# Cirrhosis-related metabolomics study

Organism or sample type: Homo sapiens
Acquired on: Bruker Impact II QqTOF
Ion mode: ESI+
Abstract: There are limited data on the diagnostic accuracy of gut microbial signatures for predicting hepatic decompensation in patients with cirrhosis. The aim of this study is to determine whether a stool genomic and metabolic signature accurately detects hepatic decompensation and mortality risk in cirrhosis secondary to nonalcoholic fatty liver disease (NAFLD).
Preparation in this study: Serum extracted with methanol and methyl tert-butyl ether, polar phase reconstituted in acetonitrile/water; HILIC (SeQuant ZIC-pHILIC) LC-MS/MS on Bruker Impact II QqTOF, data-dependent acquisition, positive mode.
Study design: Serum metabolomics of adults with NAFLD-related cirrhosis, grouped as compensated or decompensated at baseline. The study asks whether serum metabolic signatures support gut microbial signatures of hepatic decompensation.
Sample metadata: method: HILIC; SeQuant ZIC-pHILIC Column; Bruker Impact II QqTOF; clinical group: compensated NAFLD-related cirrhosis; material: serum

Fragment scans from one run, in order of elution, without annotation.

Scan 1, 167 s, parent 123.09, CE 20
67.06 90
77.04 17
79.06 78
80.06 9
81.07 26
93.07 15
95.05 14
95.09 100
105.05 20
105.07 22
123.09 86

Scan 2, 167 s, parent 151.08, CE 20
65.04 3
67.06 25
79.06 10
81.07 11
91.06 7
93.07 7
95.05 7
95.09 30
103.06 3
105.05 5
105.07 19
106.08 3
123.09 100
124.09 10
151.08 3

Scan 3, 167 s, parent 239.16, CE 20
89.06 100
133.09 34
224.17 24

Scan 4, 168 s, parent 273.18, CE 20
69.07 14
79.06 11
81.07 18
83.09 4
90.06 4
95.09 44
96.09 5
97.11 5
105.07 15
107.09 3
121.07 4
123.09 100
124.09 8
125.10 7
141.10 14
151.08 29
169.09 35
170.10 4
171.11 6
187.10 25
189.12 5
255.17 24
256.17 5
257.18 8
273.18 13

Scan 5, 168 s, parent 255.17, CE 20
69.07 6
81.07 4
87.05 3
89.06 100
90.07 5
95.09 7
103.04 4
105.07 4
123.09 10
133.09 53
134.09 3
151.10 5
177.12 12
239.16 42
240.16 6
255.17 7

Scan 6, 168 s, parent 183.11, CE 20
67.06 23
79.06 17
95.09 39
105.08 22
123.09 100
151.08 19

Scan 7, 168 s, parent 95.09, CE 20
67.06 98
95.09 100

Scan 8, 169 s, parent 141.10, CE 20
67.06 40
79.06 42
81.07 100
95.09 57
97.07 41
123.09 21

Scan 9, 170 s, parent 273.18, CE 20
67.06 2
69.07 14
79.06 10
81.07 16
85.03 3
87.08 1
90.06 2
93.07 2
95.09 32
96.09 2
97.11 2
101.03 3
105.07 9
121.07 2
123.09 100
124.09 9
125.10 3
133.07 2
133.11 2
139.08 2
141.10 25
151.08 48
152.09 4
167.08 2
169.09 45
170.10 5
171.11 2
185.09 1
187.10 39
188.11 4
189.12 2
255.17 21
256.17 2
257.18 2
271.16 2
273.18 14

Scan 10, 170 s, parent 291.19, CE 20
67.06 1
69.07 4
79.06 8
81.07 15
85.03 1
93.07 1
95.09 33
96.09 2
101.03 2
105.07 9
121.07 2
123.09 100
124.09 7
133.07 2
141.10 16
142.10 1
151.08 30
152.08 3
169.09 37
170.10 4
171.11 1
187.10 28
188.11 2
255.17 15
256.17 2
257.18 2
273.18 5

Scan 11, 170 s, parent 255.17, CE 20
69.07 10
79.06 5
81.07 7
89.06 100
90.07 6
95.09 13
103.04 3
105.08 3
107.07 2
123.09 19
133.09 66
134.10 4
141.10 4
151.08 5
151.10 7
169.09 4
177.12 9
187.10 3
195.13 5
239.16 53
240.16 7
255.17 13

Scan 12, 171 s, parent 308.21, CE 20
67.06 2
69.07 3
79.06 7
81.07 12
82.08 2
85.03 5
93.07 2
95.09 22
96.09 2
101.03 3
101.06 1
105.07 7
107.05 2
119.09 1
121.07 6
123.09 100
124.09 7
133.11 2
139.08 2
141.10 16
149.07 5
151.08 29
152.08 3
167.08 6
169.09 32
170.09 2
185.09 6
187.10 37
188.11 3
253.15 5
255.17 34
256.17 6
271.16 5
273.18 30
274.18 4
291.19 2

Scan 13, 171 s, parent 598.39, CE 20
89.06 4
147.11 3
169.09 5
187.10 15
255.17 18
271.16 9
273.18 74
274.18 10
289.17 4
291.19 100
292.19 15
308.21 23
309.22 4
387.26 4

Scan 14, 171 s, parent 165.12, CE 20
123.09 100

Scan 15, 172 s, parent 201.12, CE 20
67.06 5
69.07 1
79.06 12
81.07 19
93.07 2
95.05 1
95.09 55
97.07 6
105.07 13
123.09 100
125.06 4
133.07 2
141.10 9
151.08 40
169.09 35
187.10 20

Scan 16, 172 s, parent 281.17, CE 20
89.06 39
91.06 38
144.07 100

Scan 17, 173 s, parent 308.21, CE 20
67.06 2
69.07 4
79.06 5
81.07 13
85.03 5
93.07 2
95.09 23
101.03 4
105.07 7
107.05 2
121.07 7
123.09 100
124.09 9
133.11 2
139.08 3
141.10 16
142.10 2
149.07 5
151.08 29
151.12 2
152.08 2
167.08 6
169.09 37
170.09 3
179.11 2
185.09 6
187.10 35
188.11 3
215.13 2
253.15 5
255.17 35
256.17 5
271.16 4
273.18 27
274.18 4
291.19 2

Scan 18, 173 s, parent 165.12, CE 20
79.06 67
81.07 71
123.09 100

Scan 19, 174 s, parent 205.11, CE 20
67.06 4
69.07 1
79.06 15
81.07 19
93.07 2
95.09 51
96.09 5
97.07 5
101.03 1
101.06 2
105.07 11
106.08 1
123.09 100
124.09 9
125.06 4
133.07 2
141.10 10
142.10 1
151.08 41
152.08 4
169.09 37
170.09 4
187.10 21
188.11 2

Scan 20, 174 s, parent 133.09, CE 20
86.10 100

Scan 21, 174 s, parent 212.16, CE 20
89.06 100
90.07 5
107.07 9
133.09 44
134.09 4
151.10 6
177.12 6
195.13 43
196.13 5

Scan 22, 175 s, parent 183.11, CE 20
89.06 100
95.09 29
103.08 31
107.07 21
123.09 34

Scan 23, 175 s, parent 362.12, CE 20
93.07 2
120.09 16
121.09 2
136.08 6
149.08 26
150.10 43
151.10 15
166.09 7
168.11 27
169.11 3
195.03 10
196.03 1
214.06 7
283.14 2
298.16 17
299.17 3
362.12 100

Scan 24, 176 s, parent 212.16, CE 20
89.06 100
90.07 5
97.07 1
107.07 9
133.09 36
134.09 3
151.10 4
177.12 5
195.13 39
196.13 4

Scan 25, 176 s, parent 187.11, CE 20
67.06 13
79.06 22
81.07 30
82.08 2
83.05 2
93.07 3
95.09 72
96.09 6
97.07 5
105.07 17
109.07 5
111.05 7
123.09 100
124.09 11
125.07 4
137.07 5
141.10 5
151.08 26
155.08 3
169.09 10
187.10 3

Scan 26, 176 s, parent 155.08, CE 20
81.07 85
109.08 100

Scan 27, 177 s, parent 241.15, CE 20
89.06 100
119.09 30
133.09 54

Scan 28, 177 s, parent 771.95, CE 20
87.05 24
87.08 16
89.06 100
101.06 13
101.10 14
103.08 47
115.12 17
133.09 64
145.13 17
147.11 38
161.12 13
177.12 20
191.13 19
205.15 12
291.19 16

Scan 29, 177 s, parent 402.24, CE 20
89.06 55
103.04 59
114.07 100
133.09 27
385.22 60
402.24 20

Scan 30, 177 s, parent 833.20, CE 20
87.05 20
87.09 22
89.06 100
101.06 29
101.10 30
103.08 63
131.11 26
133.09 72
147.11 46
177.12 21
191.13 40
575.51 44
577.53 22

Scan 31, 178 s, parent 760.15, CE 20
73.07 13
87.08 17
89.06 100
101.06 23
101.10 18
103.08 51
117.10 19
133.09 61
147.11 47
159.14 16
161.12 16
177.12 23
191.13 30

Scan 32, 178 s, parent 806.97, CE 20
87.05 18
89.06 100
101.06 16
103.08 46
129.10 20
131.11 16
133.09 57
145.13 15
147.11 56
177.12 21
191.13 24
806.58 24
807.07 16

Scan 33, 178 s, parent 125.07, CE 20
67.06 86
79.06 100
81.07 46
95.09 70
123.09 74

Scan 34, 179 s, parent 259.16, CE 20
69.07 32
81.07 33
89.06 10
91.06 11
93.07 13
95.09 9
109.07 43
111.05 20
119.09 13
123.09 7
127.08 15
137.07 100
137.10 13
138.07 7
155.08 66
173.09 54
191.11 8
201.12 6
207.11 6
209.12 9
241.15 14
257.18 7
259.16 8

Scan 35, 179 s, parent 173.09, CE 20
81.07 61
109.07 100
137.07 61

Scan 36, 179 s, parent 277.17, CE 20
67.06 2
69.07 4
81.07 24
83.05 4
85.03 4
85.07 3
87.08 2
91.06 5
93.07 6
95.09 6
97.11 3
109.07 48
109.11 3
110.07 3
111.05 35
119.05 3
119.09 8
123.09 2
125.10 3
127.08 29
128.09 3
137.06 100
137.10 10
138.07 9
144.07 2
147.09 3
155.08 92
156.08 8
165.10 3
173.09 67
174.09 5
183.11 5
191.10 2
201.12 4
241.15 13
259.16 6

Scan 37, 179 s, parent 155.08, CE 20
81.07 72
82.07 40
83.05 55
85.03 36
100.08 51
109.08 93
111.05 100
128.08 36

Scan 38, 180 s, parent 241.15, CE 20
89.06 100
119.09 73

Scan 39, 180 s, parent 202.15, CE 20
67.06 5
72.08 1
79.06 15
81.07 23
93.07 2
95.05 1
95.09 52
96.09 3
97.07 6
101.03 1
105.07 13
107.09 1
109.07 1
113.06 1
114.10 1
123.09 100
124.09 7
125.07 4
131.12 1
133.07 2
141.10 9
151.08 40
152.08 3
156.15 1
169.09 38
170.10 3
184.14 5
187.10 23
188.11 2

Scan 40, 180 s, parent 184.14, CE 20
67.06 15
79.06 25
81.07 29
89.06 17
95.09 64
97.07 6
105.07 18
123.09 100
151.08 22
169.09 11
